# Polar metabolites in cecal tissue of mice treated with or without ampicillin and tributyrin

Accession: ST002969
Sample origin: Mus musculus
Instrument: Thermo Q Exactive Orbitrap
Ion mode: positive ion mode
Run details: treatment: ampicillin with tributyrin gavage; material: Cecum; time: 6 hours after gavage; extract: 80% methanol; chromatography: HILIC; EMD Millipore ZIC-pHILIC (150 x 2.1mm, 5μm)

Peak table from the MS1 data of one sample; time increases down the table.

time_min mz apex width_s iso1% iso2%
3.00 716.558 1.8e5 24 - -
3.00 809.651 1.2e5 14 - -
3.02 298.097 5.5e5 49 13 -
3.02 190.107 4.3e5 24 8 -
3.02 255.065 3.6e5 27 16 -
3.02 250.128 2.9e5 25 11 -
3.02 204.087 2.1e5 29 9 -
3.02 101.071 1.5e5 18 - -
3.02 150.112 1.2e5 34 - -
3.02 284.331 1.2e5 22 19 -
3.02 416.215 1.2e5 34 - -
3.02 194.118 1.1e5 27 - -
3.03 769.556 5.7e5 65 - -
3.03 769.592 4.0e5 80 - -
3.03 728.557 3.7e5 73 - -
3.03 773.587 3.5e5 52 - -
3.03 796.583 3.2e5 58 53 -
3.03 830.568 3.0e5 82 75 -
3.03 741.525 2.5e5 67 - -
3.03 794.567 2.2e5 78 - -
3.03 704.523 2.0e5 38 47 -
3.03 690.506 1.8e5 31 - -
3.03 655.335 1.6e5 104 - -
3.03 840.572 1.4e5 16 - -
3.05 90.055 7.0e5 261 4 -
3.05 194.085 6.3e5 33 8 5
3.05 86.060 4.2e5 94 - -
3.05 246.170 3.3e5 25 - -
3.05 130.159 3.1e5 71 9 -
3.05 112.087 9.7e4 109 - -
3.05 95.060 8.6e4 40 - -
3.06 764.521 5.0e5 63 - -
3.06 792.589 3.9e5 58 - -
3.06 804.553 3.3e5 58 - -
3.06 775.544 2.3e5 60 - -
3.06 793.556 2.0e5 62 - -
3.06 840.642 1.6e5 31 38 -
3.06 740.557 1.0e5 42 - -
3.06 800.614 8.9e4 31 - -
3.06 692.521 8.4e4 31 - -
